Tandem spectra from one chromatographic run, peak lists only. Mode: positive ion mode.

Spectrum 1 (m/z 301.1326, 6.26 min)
163.1495; 100 | 113.0898; 97 | 239.1364; 90
190.1688; 78 | 243.2318; 77 | 223.1497; 71
263.0893; 60 | 271.9499; 56 | 233.1941; 50
197.1907; 27 | 283.8871; 26 | 284.8158; 26
245.0809; 20

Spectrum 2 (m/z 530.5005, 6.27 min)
507.4850; 100 | 498.4973; 80 | 527.2449; 68
431.1806; 49 | 315.3397; 45 | 528.7928; 45
448.3507; 44 | 265.1683; 42 | 276.1576; 42
527.3673; 42 | 418.6757; 40 | 384.2556; 39
323.8469; 38 | 349.1814; 36 | 133.0871; 35
371.2362; 35 | 283.1914; 35 | 253.9112; 34
528.2991; 34 | 399.1458; 34 | 302.1306; 33
353.2686; 33 | 412.2511; 33 | 167.1084; 31
302.1668; 31 | 346.0284; 31 | 178.1118; 30
176.1007; 29 | 398.2392; 29 | 509.0813; 29
182.9697; 27 | 314.2135; 27 | 284.3053; 27
177.1098; 26 | 262.9146; 26 | 201.1496; 24

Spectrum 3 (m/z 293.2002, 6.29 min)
275.1498; 100 | 239.1311; 87 | 265.1045; 77
205.9234; 68 | 271.1336; 66 | 165.0626; 61
251.1235; 54 | 139.0741; 52 | 230.9234; 49
107.0849; 46 | 257.1350; 44 | 283.0813; 44
193.9573; 41 | 231.2047; 16 | 183.0901; 13

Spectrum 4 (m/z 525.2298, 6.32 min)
227.2022; 100 | 509.3697; 47 | 445.2805; 38
419.2691; 33 | 431.2393; 30 | 396.8334; 29
498.2155; 29 | 292.1553; 27 | 388.8668; 26
430.7869; 25 | 446.1114; 25 | 470.3113; 24
360.8425; 24 | 225.9199; 23 | 368.1752; 20
505.1748; 20 | 328.1062; 20 | 321.9513; 19
464.3238; 18 | 227.2744; 18 | 499.2080; 18
438.0990; 18 | 333.2691; 16 | 498.9974; 16
240.9505; 15 | 401.2583; 15 | 435.2346; 14
509.3222; 13 | 510.3794; 13 | 523.2999; 12
429.8452; 12 | 451.3886; 11 | 463.2874; 11
523.3676; 9 | 366.8712; 8 | 479.2501; 8

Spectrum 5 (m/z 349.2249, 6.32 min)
293.8927; 100 | 296.9272; 95 | 313.9569; 95
329.8784; 93 | 231.8877; 87 | 308.9016; 75
261.1026; 72 | 331.2100; 48 | 331.2983; 42
326.1652; 40 | 138.9521; 18

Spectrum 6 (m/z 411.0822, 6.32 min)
309.1727; 100 | 371.1696; 87 | 251.9124; 66
393.1482; 59 | 108.0397; 59 | 233.0975; 59
346.8549; 54 | 392.7861; 53 | 324.8945; 52
232.8981; 51 | 409.2859; 51 | 335.0278; 50
366.2169; 50 | 355.2507; 49 | 365.1972; 46
328.8459; 44 | 393.3455; 44 | 389.8823; 42
303.1808; 42 | 353.2444; 42 | 225.1029; 38
405.1602; 36 | 409.3229; 36 | 121.1022; 34
309.2572; 31 | 386.2112; 29 | 336.8168; 20
101.0591; 14 | 132.0743; 12 | 323.7330; 9

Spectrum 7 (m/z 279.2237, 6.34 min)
261.2198; 100 | 110.1060; 60 | 121.0981; 51
219.2176; 50 | 147.1137; 48 | 186.1090; 47
268.9435; 44 | 195.1511; 43 | 193.9454; 43
93.0751; 39 | 181.1157; 36 | 209.1513; 32
270.9150; 32 | 149.0960; 29 | 95.0779; 28
223.1606; 26 | 221.1577; 25 | 269.8873; 23
107.0811; 22 | 163.1114; 18 | 167.1058; 16
108.9932; 8

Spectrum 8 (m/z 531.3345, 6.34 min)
529.3551; 100 | 398.8714; 71 | 529.3225; 69
230.9395; 67 | 161.1262; 59 | 374.8044; 59
85.0615; 58 | 508.5042; 56 | 312.9629; 55
245.0672; 49 | 436.3330; 48 | 287.1083; 48
427.8095; 47 | 525.2442; 47 | 455.0881; 44
460.1583; 44 | 448.3085; 44 | 311.2180; 43
333.1967; 43 | 329.2065; 41 | 347.1605; 41
371.2417; 38 | 455.5111; 37 | 247.9419; 36
317.2125; 35 | 489.3366; 35 | 431.9601; 34
309.1866; 34 | 283.1757; 32 | 341.9413; 30
429.3010; 29 | 498.4779; 24 | 456.2857; 23
414.2525; 21 | 451.3658; 21 | 247.1393; 20

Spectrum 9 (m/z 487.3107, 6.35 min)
195.9433; 100 | 387.2359; 96 | 331.2290; 85
353.8703; 83 | 468.2758; 80 | 459.8169; 75
360.2790; 74 | 342.8233; 66 | 475.1678; 65
175.0593; 60 | 401.2196; 60 | 378.1657; 51
469.3630; 49 | 477.3522; 47 | 349.1656; 37
382.3794; 31 | 304.3548; 18

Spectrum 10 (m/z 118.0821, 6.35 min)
118.0843; 100 | 82.9711; 13

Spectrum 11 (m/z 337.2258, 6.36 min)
290.8994; 100 | 285.1826; 91 | 304.2407; 82
231.1777; 79 | 219.1145; 75 | 297.8700; 71
326.3677; 70 | 282.8920; 64 | 262.8791; 50
310.9127; 50 | 209.0507; 48 | 109.0654; 27
239.1105; 27 | 205.0514; 17

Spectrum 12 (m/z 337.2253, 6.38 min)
179.0649; 100 | 188.8677; 99 | 310.8778; 87
205.0076; 65 | 312.8958; 47 | 303.0797; 42
154.1583; 36 | 272.3124; 26 | 327.8885; 22

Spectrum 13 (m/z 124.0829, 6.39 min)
124.0851; 100 | 124.0349; 56 | 124.1291; 4

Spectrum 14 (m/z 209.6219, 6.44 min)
167.0203; 100 | 180.1071; 51 | 198.1223; 28
130.9980; 27 | 208.0565; 19 | 198.1923; 3

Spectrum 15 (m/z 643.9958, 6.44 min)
227.2000; 100 | 337.2357; 61 | 325.2277; 60
507.2553; 53 | 641.4388; 53 | 642.4142; 51
218.0961; 49 | 634.2668; 47 | 338.1006; 46
326.2219; 45 | 292.8627; 45 | 103.0725; 44
458.8323; 43 | 259.0837; 43 | 578.0228; 41
580.4196; 41 | 357.2094; 40 | 438.3050; 40
640.9220; 39 | 175.0917; 39 | 341.2052; 38
513.2563; 38 | 370.8641; 37 | 502.9249; 36
260.0301; 36 | 640.4315; 35 | 271.1483; 35
279.1650; 35 | 125.1290; 34 | 579.1181; 34
584.7539; 34 | 283.1748; 33 | 493.9338; 33
557.9749; 33 | 338.2537; 32 | 433.9600; 32

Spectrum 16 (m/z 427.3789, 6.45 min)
324.3246; 100 | 325.3279; 27 | 326.3302; 3
425.1917; 2 | 409.7500; 2 | 323.3921; 2
207.2098; 2 | 385.0247; 2 | 425.2893; 1
267.2637; 1 | 239.1513; 1 | 325.2769; 1
117.0903; 1 | 402.2195; 1 | 283.0763; 1
368.8711; 1 | 405.2385; 1 | 408.0268; 1
268.2719; 1 | 366.3205; 1 | 402.0893; 1
310.2903; 1

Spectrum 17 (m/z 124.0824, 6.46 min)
124.0860; 100 | 83.0224; 16

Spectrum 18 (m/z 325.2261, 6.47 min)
162.0418; 100 | 308.2037; 89 | 220.0220; 79
303.1785; 77 | 260.9091; 71 | 247.0877; 69
258.9812; 64 | 283.1540; 63 | 285.1211; 63
323.2612; 54 | 113.0961; 49 | 288.8906; 46
301.1697; 43 | 286.8688; 16

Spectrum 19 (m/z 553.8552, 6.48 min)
133.0880; 100 | 545.3531; 56 | 213.2162; 50
119.0838; 36 | 93.0670; 31 | 409.8784; 31
236.2102; 29 | 89.0582; 28 | 175.0913; 26
210.1121; 26 | 551.3621; 25 | 212.1337; 24
221.1156; 24 | 324.8393; 23 | 117.0846; 23
353.2206; 23 | 125.0958; 23 | 385.1841; 23
265.2138; 22 | 255.1201; 22 | 127.1444; 21
177.1072; 21 | 519.1053; 21 | 183.1361; 20
245.0492; 20 | 411.8011; 20 | 461.2839; 20
536.9915; 20 | 505.3760; 19 | 85.0987; 19
254.1404; 19 | 527.8142; 19 | 344.9946; 18
269.2114; 18 | 538.5012; 18

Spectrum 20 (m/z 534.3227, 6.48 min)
213.2194; 100 | 531.3478; 83 | 236.9077; 64
531.3743; 64 | 532.3533; 62 | 532.7646; 60
166.0890; 60 | 298.1815; 60 | 513.1916; 58
197.1309; 57 | 377.8862; 55 | 188.1018; 52
382.2494; 51 | 295.1632; 50 | 175.1141; 49
415.3786; 49 | 133.0837; 47 | 178.1117; 46
482.7774; 44 | 487.3113; 44 | 338.7451; 43
203.0727; 42 | 289.6865; 42 | 419.8516; 42
354.3313; 38 | 447.5465; 38 | 531.4244; 38
377.2101; 36 | 523.8529; 36 | 294.9039; 35
460.8131; 35 | 500.0875; 35 | 290.1666; 34
342.1675; 34 | 394.1991; 33 | 532.3954; 32

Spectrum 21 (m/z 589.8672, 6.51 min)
227.1983; 100 | 235.1711; 33 | 587.4036; 31
460.2131; 28 | 258.0294; 27 | 322.7044; 21
287.2736; 19 | 322.6846; 19 | 527.2056; 19
231.1363; 19 | 476.5251; 19 | 241.1403; 18
133.0819; 18 | 535.6151; 16 | 161.1312; 16
372.3384; 16 | 427.2882; 16 | 458.4721; 16
228.2309; 15 | 448.2738; 15 | 547.1285; 15
279.8066; 14 | 405.2992; 14 | 347.7926; 13
573.5381; 13 | 491.2676; 13 | 406.3280; 12
577.4589; 12 | 308.2016; 12 | 444.3298; 12
463.2483; 12 | 352.8747; 12

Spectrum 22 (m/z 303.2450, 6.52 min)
285.2430; 100 | 211.2052; 90 | 286.2468; 20
95.0840; 18 | 301.1679; 17 | 123.1163; 14
212.2077; 13 | 247.2235; 8 | 213.2068; 7
283.1567; 7 | 284.1667; 6 | 99.1144; 6
112.1192; 5 | 285.1663; 5 | 229.2131; 5
125.1315; 5 | 113.1309; 5 | 81.0689; 5
109.1042; 5 | 230.2243; 4 | 75.0457; 4
137.1311; 4 | 266.9460; 4 | 287.2448; 4
265.1529; 4 | 247.1279; 4 | 127.1551; 4
129.1252; 4 | 217.1209; 3 | 211.2492; 3
123.1453; 3 | 285.2973; 3 | 130.9981; 3
243.2075; 3 | 235.0802; 3 | 289.1728; 2

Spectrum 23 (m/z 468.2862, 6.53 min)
89.0607; 100 | 133.0822; 88 | 465.2929; 78
465.7968; 74 | 457.3105; 73 | 369.8797; 62
458.2500; 61 | 113.1343; 59 | 446.2479; 58
326.9379; 57 | 428.2364; 55 | 177.1259; 55
191.9772; 53 | 169.0947; 53 | 459.3317; 52
283.1451; 51 | 326.3036; 49 | 178.1163; 49
143.0654; 47 | 221.1361; 47 | 380.0458; 46
422.3301; 46 | 373.2225; 44 | 272.1967; 43
449.2671; 43 | 429.2815; 42 | 188.1011; 42
272.8637; 42 | 325.2345; 42 | 286.0558; 41
263.0808; 41 | 466.3020; 38 | 273.0991; 37
343.2051; 37 | 311.2345; 37 | 405.1747; 34

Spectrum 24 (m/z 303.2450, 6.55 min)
211.2022; 100 | 285.2398; 89 | 301.1704; 73
283.1621; 38 | 81.0673; 30 | 109.1002; 27
204.1272; 20 | 258.1306; 17 | 83.0889; 15
286.2740; 15 | 285.3026; 14 | 212.2078; 14
299.1528; 13 | 111.1136; 11 | 211.2649; 11
145.1004; 10 | 285.1570; 10 | 151.1476; 9
233.0955; 9 | 249.2209; 9 | 286.2524; 9
267.1561; 8 | 201.1324; 8 | 228.1693; 8
287.1465; 6 | 242.8806; 5 | 267.8852; 4
228.8788; 2

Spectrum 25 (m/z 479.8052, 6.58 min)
227.2003; 100 | 228.2032; 19 | 479.8027; 8
147.0981; 5 | 133.0840; 5 | 183.1741; 4
95.0822; 3 | 203.0906; 3 | 229.2066; 2
103.0752; 2 | 279.1880; 2 | 325.2004; 2
271.2347; 2 | 85.1049; 2 | 419.2291; 2
259.1089; 2 | 109.0990; 2 | 117.0873; 2
222.9653; 2 | 261.1239; 2 | 277.0904; 2
313.1579; 2 | 451.4890; 2 | 167.0626; 2
465.3755; 2 | 415.7957; 2 | 477.3338; 1

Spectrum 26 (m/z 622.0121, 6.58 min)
619.4371; 100 | 620.4440; 38 | 413.9789; 8
475.9909; 7 | 311.9419; 6 | 455.9814; 5
426.7273; 5 | 322.8752; 4 | 580.3804; 4
382.1828; 4 | 221.9460; 4 | 400.3361; 4
540.0020; 4 | 393.9655; 4 | 269.9345; 4
283.1722; 4 | 243.9435; 4 | 254.9348; 4
290.9345; 4 | 99.0798; 4 | 419.2495; 4
283.9540; 4 | 331.9502; 3 | 559.0240; 3
309.9495; 3 | 288.9964; 3 | 353.9504; 3
372.9311; 3 | 542.0168; 3 | 436.1608; 3
486.7141; 3 | 414.9563; 3 | 416.7907; 3
484.2442; 3 | 265.1458; 3 | 379.1605; 3

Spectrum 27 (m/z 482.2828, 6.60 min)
227.1996; 100 | 482.2899; 81 | 465.3818; 52
479.8181; 42 | 479.2907; 30 | 217.1184; 24
301.1917; 21 | 427.0239; 20 | 344.8341; 19
379.2015; 19 | 229.2076; 18 | 387.8365; 17
479.2226; 17 | 147.0983; 17 | 299.0604; 16
188.1215; 16 | 405.2111; 16 | 433.9712; 15
173.1353; 14 | 283.1766; 14 | 226.2159; 14
221.1326; 14 | 243.9012; 13 | 377.2228; 13
429.2417; 13 | 413.2499; 12 | 177.1103; 12
475.1946; 12 | 263.2348; 12 | 339.1585; 11
183.1842; 11 | 466.1620; 11 | 480.2265; 8
457.2412; 8

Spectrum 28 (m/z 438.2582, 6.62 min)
227.1992; 100 | 228.2004; 25 | 421.3490; 13
379.1666; 10 | 97.1000; 7 | 187.0289; 7
435.7544; 7 | 165.1631; 6 | 419.3160; 6
422.2108; 6 | 406.7719; 6 | 303.1778; 6
379.0196; 6 | 233.0707; 5 | 277.1965; 5
356.2930; 5 | 259.1412; 5 | 291.1066; 5
261.1178; 5 | 127.1128; 5 | 383.1748; 5
329.1477; 5 | 333.1982; 5 | 313.8774; 5
234.1053; 4

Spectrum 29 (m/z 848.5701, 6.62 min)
227.1989; 100 | 228.2035; 12 | 103.0745; 12
229.2032; 5 | 807.9807; 4 | 148.1029; 2
167.9420; 2 | 557.7795; 2 | 435.2555; 2
147.0992; 2 | 128.1115; 2 | 245.9288; 2
831.5975; 2 | 381.2213; 2 | 754.7250; 2
271.2356; 2 | 840.4064; 2 | 503.2562; 2
563.9528; 2 | 404.2998; 1 | 797.4119; 1
551.7703; 1 | 722.4294; 1 | 726.7015; 1
227.2411; 1 | 730.6625; 1 | 399.0058; 1
656.9738; 1 | 783.5986; 1 | 840.4434; 1
579.4345; 1 | 845.3255; 1 | 255.2397; 1
765.4916; 1 | 609.3746; 1 | 519.3093; 1

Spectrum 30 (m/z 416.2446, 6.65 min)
416.2502; 100 | 227.1975; 67 | 228.2043; 33
120.9743; 29 | 413.7541; 29 | 334.1691; 21
85.0975; 19 | 297.2103; 19 | 400.2120; 17
405.2795; 13 | 414.2885; 12 | 346.8438; 12
303.1094; 11 | 367.1071; 11 | 379.1637; 10
298.0114; 9 | 315.1812; 9 | 385.2208; 8
316.2148; 7 | 414.2386; 7 | 287.1928; 6
398.1697; 6 | 413.0312; 5 | 305.2225; 4

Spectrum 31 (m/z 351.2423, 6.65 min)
351.2455; 100 | 331.3024; 27 | 340.8892; 21
243.2119; 19 | 181.1658; 19 | 235.1321; 16
121.0625; 14 | 349.2440; 12 | 194.9799; 12
349.2015; 12 | 349.2989; 12 | 250.9181; 11
333.2609; 11 | 261.0545; 10 | 308.9050; 10
277.2495; 5 | 122.0109; 4 | 79.9778; 3
303.1653; 3

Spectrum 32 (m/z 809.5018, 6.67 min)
806.5717; 100 | 517.2908; 41 | 642.3683; 36
644.5989; 36 | 594.0478; 35 | 228.2062; 35
227.2029; 35 | 791.4273; 35 | 635.1976; 33
730.0085; 31 | 639.1613; 31 | 409.1993; 29
534.3994; 28 | 582.7410; 28 | 428.3335; 27
721.2004; 26 | 578.7877; 26 | 745.2187; 24
604.2620; 24 | 806.5188; 24 | 401.8268; 22
571.3143; 22 | 737.4180; 22 | 451.9426; 21
757.4935; 21 | 739.4600; 20 | 740.7015; 20
807.5466; 20 | 807.4654; 19 | 609.5396; 18
767.4489; 17 | 515.3649; 17 | 555.3208; 17
697.7224; 17 | 741.4208; 17 | 706.0645; 16

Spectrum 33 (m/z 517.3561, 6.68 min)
498.4869; 100 | 507.4937; 87 | 507.5274; 59
515.2908; 58 | 404.4880; 55 | 515.3599; 54
284.2796; 52 | 207.0498; 47 | 223.1291; 46
238.9597; 44 | 486.8233; 43 | 372.0688; 43
378.7930; 42 | 458.8444; 35 | 264.9142; 35
506.5075; 35 | 149.0661; 34 | 349.8752; 34
299.2577; 32 | 494.2086; 32 | 330.2146; 30
515.2300; 30 | 500.3560; 27 | 426.3146; 24
307.2402; 23 | 368.1834; 19 | 514.7451; 17
393.1997; 15 | 509.2354; 15

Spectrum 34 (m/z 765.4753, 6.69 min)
227.2035; 100 | 762.5367; 91 | 761.5506; 64
434.7912; 55 | 117.0890; 53 | 228.1993; 50
459.9318; 44 | 524.1031; 42 | 338.8619; 42
320.1726; 41 | 628.2167; 40 | 565.3259; 40
177.1274; 38 | 243.0969; 38 | 464.3040; 37
306.1928; 36 | 430.8293; 36 | 137.0980; 36
283.2609; 36 | 727.6372; 35 | 708.3911; 34
705.4135; 34 | 425.1716; 33 | 288.1533; 32
415.2063; 32 | 452.3181; 31 | 453.1439; 31
763.5524; 31 | 763.3910; 29 | 722.6332; 28
492.4357; 28 | 283.1729; 28 | 702.4853; 28
677.4635; 27 | 563.0763; 26 | 309.1694; 25

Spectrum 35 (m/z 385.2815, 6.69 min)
383.1896; 100 | 383.3205; 51 | 367.2534; 49
249.1169; 47 | 198.1388; 42 | 330.2087; 32
359.0553; 30 | 142.9326; 30 | 367.2133; 24
143.0098; 23 | 332.8486; 21 | 352.2152; 13

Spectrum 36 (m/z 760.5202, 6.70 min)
227.2011; 100 | 271.2282; 39 | 202.1121; 34
520.2978; 29 | 564.8180; 28 | 270.2477; 28
449.1903; 28 | 342.8218; 27 | 362.2328; 27
104.0710; 27 | 676.1418; 25 | 597.2550; 25
450.3392; 24 | 103.0719; 24 | 187.1502; 24
190.1205; 23 | 311.1759; 23 | 265.1613; 23
285.0998; 23 | 625.3694; 23 | 433.2081; 22
502.0141; 22 | 378.2235; 21 | 392.8616; 20
420.2122; 20 | 568.0908; 19 | 595.7855; 19
757.4531; 19 | 460.7915; 19 | 392.7796; 18
415.2467; 18 | 309.2835; 17 | 390.3516; 17
571.3651; 17 | 715.4292; 16 | 483.0251; 16

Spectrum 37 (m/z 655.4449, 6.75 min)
227.1998; 100 | 653.4371; 47 | 339.2553; 20
382.2814; 13 | 638.2564; 11 | 103.0716; 9
638.6005; 9 | 378.9629; 9 | 281.2505; 8
213.1789; 8 | 570.3968; 8 | 351.2408; 8
337.1191; 8 | 345.2166; 8 | 338.0992; 8
391.3672; 7 | 551.6713; 7 | 229.2036; 7
444.7797; 7 | 340.2369; 7 | 574.3552; 6
485.3625; 6 | 592.0848; 6 | 627.3661; 6
191.1267; 6 | 386.1871; 6 | 514.8953; 6
293.1609; 6 | 653.3903; 5 | 177.1093; 5
622.0166; 5 | 323.2631; 5 | 331.2325; 5
652.3598; 5 | 652.4244; 5 | 188.0230; 5

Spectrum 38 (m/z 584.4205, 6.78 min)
227.1993; 100 | 228.2038; 18 | 103.0748; 6
567.4084; 2 | 147.1069; 1

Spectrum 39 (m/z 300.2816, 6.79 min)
141.0835; 100 | 111.0839; 99 | 102.0632; 92
197.1561; 89 | 111.1186; 87 | 96.0869; 81
255.1588; 73 | 282.2930; 72 | 283.3279; 72
97.0998; 67 | 235.2372; 66 | 284.2436; 66
240.1115; 59 | 265.2673; 59 | 253.1788; 55
283.2563; 52

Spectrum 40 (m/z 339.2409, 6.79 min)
337.1024; 100 | 326.8974; 33 | 241.1164; 23
223.0577; 22 | 320.0920; 22 | 311.1858; 21
323.1877; 16 | 265.2077; 9 | 155.0073; 9
282.8358; 6

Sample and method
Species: Homo sapiens
Instrument: maXis
Extract: ethanol-water 1:1
Method: C18 reverse phase, ESI positive, maXis
Material: facial skin swab
Clinical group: healthy
Dataset: Shiseido skin samples
MassIVE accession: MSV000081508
